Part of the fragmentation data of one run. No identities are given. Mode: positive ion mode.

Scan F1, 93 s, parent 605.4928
strong (>30%): 152.9472 170.9586 545.4886
medium (5-30%): 95.0106 120.9432 137.9237 150.9525 155.9337 168.9590 173.9431 188.9678 247.9311 536.4783 541.8060 545.9862 546.4924 565.9649 566.4903 575.4564 575.4952
weak (<5%): 250.9101 259.9364 321.9192 327.9906 536.9917 545.4285 575.9932

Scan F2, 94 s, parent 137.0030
strong (>30%): 86.0041 86.9929 95.0082 95.9989 104.0131
medium (5-30%): 74.0074 76.9880 77.9854 95.9829 97.0073 99.0065 108.0014 116.0065 125.0106 126.0059
weak (<5%): 115.9822

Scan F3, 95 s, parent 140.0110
strong (>30%): 97.0075 99.0015
medium (5-30%): 76.9656 78.9519 80.9932 86.9926 88.9914 90.9714 92.9869 106.9926 110.0083 115.0187 118.0136 119.0142 124.9649 125.0020 127.9924
weak (<5%): 95.0190 101.9940

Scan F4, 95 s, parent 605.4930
strong (>30%): 152.9477 170.9572 545.4894
medium (5-30%): 137.9250 153.9453 155.9333 168.9581 173.9422 188.9677 247.9294 489.4850 536.4813 545.9832 546.4848 565.9637 566.4817 575.4836
weak (<5%): 123.9890 266.9266 433.9436

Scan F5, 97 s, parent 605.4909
strong (>30%): 152.9465 170.9568 545.4896
medium (5-30%): 137.9204 138.9514 150.9514 153.9444 154.9436 155.9315 168.9621 171.9563 173.9455 188.9681 247.9379 250.9080 254.9739 321.9283 536.4905 545.9882 546.4834 565.9668 566.4763 566.9571 575.4927 576.0001
weak (<5%): 433.9451 527.4734 563.9744

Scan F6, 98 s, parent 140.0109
strong (>30%): 97.0069 99.0041
medium (5-30%): 74.9835 78.9517 78.9866 78.9996 80.9912 88.9992 90.9881 101.9914 109.9762 110.0109 116.9632 117.0143 119.0122 122.9675 122.9871 124.9642 125.0027 125.9555 127.0458 137.0196
weak (<5%): 122.9347

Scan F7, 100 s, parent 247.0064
strong (>30%): 143.0124 143.9833 159.0070 168.9910 171.9052 186.9279 187.0011
medium (5-30%): 90.9017 97.0083 125.0028 140.9964 153.8937 168.9187 189.9131 204.9388

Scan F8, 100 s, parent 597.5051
strong (>30%): 519.4975 528.4962
medium (5-30%): 136.9751 152.9444 154.9858 172.9889 342.9260 395.4857 451.4914 453.9404 454.9440 498.5007 507.5008 519.9878 528.9993 529.5015 537.4990 545.4891 545.9575 565.9604 567.0057 574.7396
weak (<5%): 218.9590 247.9348 283.9577 353.0703 502.0034 579.3974

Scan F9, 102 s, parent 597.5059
strong (>30%): 519.4916 528.4987 528.9963
medium (5-30%): 76.9726 136.9733 137.0446 154.9818 172.9924 248.9315 259.9394 267.9997 433.9442 442.4870 451.4927 453.9522 454.9346 463.0057 498.4977 498.9798 508.0062 519.9877 529.5093 537.4791 537.9947 545.9623 546.4974 546.9603 565.9662

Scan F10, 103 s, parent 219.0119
strong (>30%): 159.0074
medium (5-30%): 97.0067 140.9957 143.9334 143.9838 158.9547 201.0000
weak (<5%): 144.9721 174.9893 177.0259

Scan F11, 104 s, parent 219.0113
strong (>30%): 143.9838 159.0073
medium (5-30%): 97.0114 125.9692 140.9984 158.9516
weak (<5%): 122.9854 201.0003

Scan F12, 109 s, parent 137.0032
strong (>30%): 86.9918 95.0080 95.9988 104.0152
medium (5-30%): 74.0120 77.9860 78.9860 80.9960 86.0056 88.0017 94.9861 96.9987 105.0082 108.0115 116.0055 121.9416
weak (<5%): 91.0154 134.9169

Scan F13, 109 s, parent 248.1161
strong (>30%): 136.0613 143.0149 159.0080 171.9030 188.0047 188.9269 248.1156
medium (5-30%): 70.0651 84.0165 92.0248 92.9001 94.0399 100.9682 119.0383 125.0046 137.0434 137.0660 141.9962 143.9794 145.0143 160.0144 168.9949 169.9190 169.9924 173.9037 186.9290 187.0028 206.9350

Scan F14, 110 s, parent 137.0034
strong (>30%): 86.0036 86.9929 95.0092 95.9984 104.0146 116.0072
medium (5-30%): 76.9940 77.9861 78.0812 79.0067 97.0030 99.0058 125.0105
weak (<5%): 80.9902 102.9514 107.0207 108.0097 109.0490 119.9165

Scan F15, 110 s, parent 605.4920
strong (>30%): 152.9467 170.9587 545.4893
medium (5-30%): 137.9209 150.9513 155.9348 168.9675 173.9445 188.9684 247.9342 321.9263 341.9325 489.4771 536.4794 536.7186 545.9583 545.9981 546.4851 565.9744 566.9548 575.4937
weak (<5%): 433.9422 453.9437 518.9933 575.9795

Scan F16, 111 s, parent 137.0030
strong (>30%): 95.0097 95.9979 104.0144
medium (5-30%): 73.9821 74.0125 77.9888 78.9924 86.0034 86.9917 90.9481 100.9927 105.9673
weak (<5%): 69.9715 76.9990 85.9641 115.9813 116.0025

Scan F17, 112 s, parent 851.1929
strong (>30%): 302.0431 381.0285 543.0818
medium (5-30%): 303.0478 382.0323 544.0875

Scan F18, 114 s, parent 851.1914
strong (>30%): 302.0437 381.0274
medium (5-30%): 274.0497 303.0460 382.0334 383.0356 543.0792 544.0925
weak (<5%): 808.0035

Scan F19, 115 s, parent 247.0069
strong (>30%): 143.0120 146.0598 159.0073 168.9182 168.9930 171.9038 186.9276 187.0015 188.0722
medium (5-30%): 90.9014 99.0056 115.0554 117.0536 118.0635 124.9694 125.0014 125.9726 140.9947 142.0637 143.0723 143.9816 144.0815 153.8942 166.9970 171.9737 204.9347
weak (<5%): 79.0186 189.9130

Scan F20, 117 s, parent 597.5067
strong (>30%): 519.4907 528.4995 537.4877
medium (5-30%): 95.0127 123.0457 138.9723 150.9685 154.9820 172.9982 212.9165 232.0848 255.1244 321.9271 334.0669 341.1644 342.9228 392.9863 442.4849 453.9489 453.9997 472.4991 499.0260 507.5045 516.7031 519.5392 519.9861 528.9998 539.3099

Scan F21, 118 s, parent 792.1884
strong (>30%): 303.0523 331.1013 377.0204 395.0306 633.1497
medium (5-30%): 71.0492 85.0286 129.0526 161.0115 177.0050 219.0151 304.0550 324.0233 325.0454 334.0638 378.0223 419.0229 465.1026 476.0867 479.1129 521.0643 557.1071 630.1393 638.6414 649.1065 711.1670 711.6659 792.1901

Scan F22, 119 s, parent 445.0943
strong (>30%): 303.0520 334.0652 377.0205 395.0291
medium (5-30%): 84.9494 96.8559 98.9789 155.0025 161.0145 175.0190 184.0025 205.9972 207.0187 209.0159 221.0229 261.0287 270.0422 301.0638 308.0775 325.2811 327.0364 335.0718 359.0155 367.1077 378.0221 396.0343 416.9431 420.0406

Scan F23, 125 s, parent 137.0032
strong (>30%): 86.9924 95.0091 95.9982 104.0136
medium (5-30%): 74.0137 77.9863 78.0044 79.9970 86.0043 97.0026 99.0055 104.1260 105.0067 116.0093 116.0982 125.0129
weak (<5%): 70.9659 78.9833 108.0075 109.0218

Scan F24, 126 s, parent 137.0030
strong (>30%): 86.0034 86.9921 95.0086 95.9988 104.0156
medium (5-30%): 71.0079 76.9999 77.9881 99.0030 100.9816 103.9983 116.0056
weak (<5%): 95.8847 97.0032

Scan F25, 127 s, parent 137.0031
strong (>30%): 86.0037 86.9924 95.0098 95.9975 104.0140
medium (5-30%): 70.9810 76.9892 77.9879 95.1202 97.0042 107.9883 108.0143 109.9727 116.0052 120.8521 125.0153
weak (<5%): 74.9705 82.0095

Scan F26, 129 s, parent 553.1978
strong (>30%): 79.0206 145.0501
medium (5-30%): 85.0275 97.0283 123.0431 127.0396 151.0760 163.0603 325.1112
weak (<5%): 81.0166 81.0324 110.0354

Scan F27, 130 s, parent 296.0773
strong (>30%): 79.0202 128.9872 146.9960 176.9820 184.0029 194.0558 201.0053 202.0155 219.0173 236.9821 237.0266
medium (5-30%): 85.0249 98.9749 109.0282 110.9728 116.9864 144.9849 146.0586 157.0117 158.9738 163.0712 165.9915 167.0217 174.9811 194.9805 218.9803 224.0332 252.0151

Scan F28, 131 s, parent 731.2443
strong (>30%): 97.0257 257.0695 328.0500 369.0856 413.1326 494.1523 494.6568 513.1353
medium (5-30%): 85.0271 127.0387 128.9866 145.0498 194.0530 201.0072 219.0194 237.0251 248.0690 255.0324 258.0710 267.0646 268.0272 281.0586 321.0675 329.0459 338.0908 355.0963 370.0929 514.1260

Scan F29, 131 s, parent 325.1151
strong (>30%): 85.0284 159.0034 171.9043 186.9288 187.0022
medium (5-30%): 97.0253 108.9113 124.0537 125.0020 127.0379 140.9950 143.0134 145.0496 153.8935 168.9158 168.9900 186.9626 188.9222 189.9145 204.9320 218.9807 221.9100 246.9326 247.0111
weak (<5%): 101.0273 161.8627 170.0463 184.9343

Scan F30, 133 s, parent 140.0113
strong (>30%): 78.9971 88.9935 97.0089 99.0018 122.9708 124.9674
medium (5-30%): 87.9986 93.9874 104.9600 106.9941 115.0244 119.0161 127.9505 127.9902 131.9959

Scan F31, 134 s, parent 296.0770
strong (>30%): 98.9757 110.9769 116.9859 128.9861 162.0353 177.0075 182.0346 189.0136 191.0381 257.0707
medium (5-30%): 97.0302 109.0289 127.0387 128.0227 134.0269 134.9954 146.9958 147.0439 147.9853 149.0268 165.9952 170.0332 171.0003 194.9880 201.0062 202.0157 236.9822 243.0551

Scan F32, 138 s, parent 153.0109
strong (>30%): 78.9960 97.0075
medium (5-30%): 74.9288 79.0213 90.9773 99.0065 101.0141 104.9926 105.9686 106.9725 108.9881 109.0142 110.0190 111.0217 118.0161 122.9705 123.0076 124.9866 125.0035 139.0028 140.9824 141.0162 141.9897
weak (<5%): 80.0266 88.9945 92.9804 150.9653

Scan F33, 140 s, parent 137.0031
strong (>30%): 86.0029 86.9931 95.0087 95.9982 104.0153
medium (5-30%): 76.9919 77.9880 86.9690 87.0336 87.9287 95.9752 97.0038 99.0057 105.0116 116.0062 125.0130
weak (<5%): 87.0550 98.9911 107.0012

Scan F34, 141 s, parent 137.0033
strong (>30%): 86.0026 86.9931 95.0082 95.9992 104.0135
medium (5-30%): 77.9885 87.9284 97.0053 116.0055

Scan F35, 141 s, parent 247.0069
strong (>30%): 143.0125 143.9836 153.8945 159.0072 168.9185 168.9912 171.9057 186.9281 187.0030
medium (5-30%): 78.9961 90.9022 108.9153 109.9786 125.0000 126.9239 140.9956 141.9909 155.8909 189.9161 204.9400
weak (<5%): 73.0522 125.9752 161.9947

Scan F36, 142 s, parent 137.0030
strong (>30%): 86.0035 86.9925 95.0095 95.9982 104.0139
medium (5-30%): 76.9934 88.0010 90.0007 97.0037 97.9963 107.0004 116.0050 120.9616 125.0115
weak (<5%): 77.9666 77.9872 79.9807 91.0411 100.9957

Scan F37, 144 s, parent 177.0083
strong (>30%): 86.0035 95.0089 96.0044 104.0142
medium (5-30%): 86.9925 87.9950 97.0033 105.0125 116.0053 117.0039 118.0003 118.9944 125.0119 126.0105 146.0072 147.0062
weak (<5%): 138.0011

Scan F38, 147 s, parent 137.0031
strong (>30%): 77.9874 86.0015 86.9928 95.0080 95.9983 104.0152
medium (5-30%): 76.9981 79.0187 87.9300 87.9964 97.0019 116.0028 118.9499 125.0097
weak (<5%): 77.9587 94.0563 100.9846 116.9971

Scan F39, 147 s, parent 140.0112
strong (>30%): 97.0074 99.0018
medium (5-30%): 78.9959 80.9920 88.9904 103.9805 106.0127 110.0080 110.0867 110.9962 111.0205 115.0203 119.0149 124.9638 125.0016 125.9703

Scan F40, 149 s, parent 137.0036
strong (>30%): 77.9864 86.9933 95.0083 95.9986 104.0145
medium (5-30%): 74.0147 76.9969 84.1066 86.0015 87.9290 87.9994 88.9267 97.0028 102.9518 106.9996 116.0051 125.0113
weak (<5%): 117.0112 120.8572

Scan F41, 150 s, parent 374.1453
strong (>30%): 93.0685 116.9831 176.9920 195.0008 213.0058
medium (5-30%): 79.0207 81.0678 92.0230 95.0870 98.9751 119.0842 123.1137 133.1057 134.9992 137.0623 147.0515 147.1144 155.0618 159.1154 177.0840 211.1523 236.9581 237.0130 238.0170 243.1282 255.0240 295.9645 297.1125

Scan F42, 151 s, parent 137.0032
strong (>30%): 77.9875 86.9922 95.0090 95.9988 116.0070
medium (5-30%): 76.9999 86.0031 87.9229 87.9954 99.0023 104.0140 109.9904 118.0018
weak (<5%): 91.9791 95.0699 95.9578 96.9992 120.9641 123.9511

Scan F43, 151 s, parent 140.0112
strong (>30%): 76.9627 78.9969 80.9934 97.0107 99.0040 109.0129 124.9687 125.0013
medium (5-30%): 101.9942 104.0062 106.9555 108.9728 109.0000 109.9421 109.9759 110.0116 110.9849 118.0146 118.9944 122.9682

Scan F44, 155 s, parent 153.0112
strong (>30%): 78.9951 97.0080 118.0168 141.0169
medium (5-30%): 72.9356 95.0289 96.9854 101.0137 109.0084 120.9942 122.9711 123.0090 125.9539 138.9971 140.9790 141.9845
weak (<5%): 90.9778 110.0187 126.9686 132.0143 133.0117

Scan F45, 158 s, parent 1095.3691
strong (>30%): 559.1810 560.1848
medium (5-30%): 131.0491 249.0759 365.1003 397.1257
weak (<5%): 561.1829

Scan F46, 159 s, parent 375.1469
strong (>30%): 103.0540 131.0503 134.9582
medium (5-30%): 79.0210 93.0705 95.0478 97.0951 104.0596 105.0341 121.0684 132.0361 132.0540 136.0852 140.9655 141.0065 152.9676 167.0555 177.0540 185.0035 197.0139 208.9652 210.9963 212.9903 236.9402 292.0418 296.9544 315.0719 365.0239

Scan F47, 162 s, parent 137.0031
strong (>30%): 77.9881 86.0037 86.9931 95.0098 95.9994 104.0150
medium (5-30%): 97.0006 116.0041
weak (<5%): 87.9996 102.9494

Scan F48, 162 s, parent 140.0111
strong (>30%): 92.9881 97.0052 99.0033 124.9646
medium (5-30%): 78.9622 78.9961 79.0231 80.9905 88.9929 89.9878 108.9694 108.9878 110.0098 117.0152 118.0145 119.0141 122.9847 125.0037 125.9527 125.9747

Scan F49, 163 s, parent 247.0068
strong (>30%): 143.0123 143.9845 159.0080 171.9053 186.9296 187.0027
medium (5-30%): 90.9043 97.0078 108.9139 125.0019 125.9726 140.9969 153.8926 168.9176 168.9924 189.9154
weak (<5%): 118.9075 124.0876 126.9240 166.9940 171.9823

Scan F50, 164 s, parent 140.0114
strong (>30%): 80.9936 97.0049 99.0010 101.9898 117.0128
medium (5-30%): 76.9641 79.0024 104.9535 104.9704 107.0055 110.0101 111.0019 119.0132 122.9769 127.9510 127.9873

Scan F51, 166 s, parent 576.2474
strong (>30%): 237.0293 425.0978 467.1103
medium (5-30%): 121.0992 135.1176 147.1177 173.1329 187.1500 191.1798 203.0230 203.1812 219.0167 255.0406 261.0288 279.0405 291.0434 347.0629 383.0881 395.3307 423.3292 424.3328 426.1003 468.1076 485.1067 498.2356 498.7407 507.2380 537.2412

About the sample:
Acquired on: Maxis II HD Bruker q-TOF
Preparation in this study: Pooled natural product standards from 96-well plates; single LC method for both polarities; Maxis II HD Bruker q-TOF, positive ESI, data-dependent MS/MS.
Run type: standard
Study: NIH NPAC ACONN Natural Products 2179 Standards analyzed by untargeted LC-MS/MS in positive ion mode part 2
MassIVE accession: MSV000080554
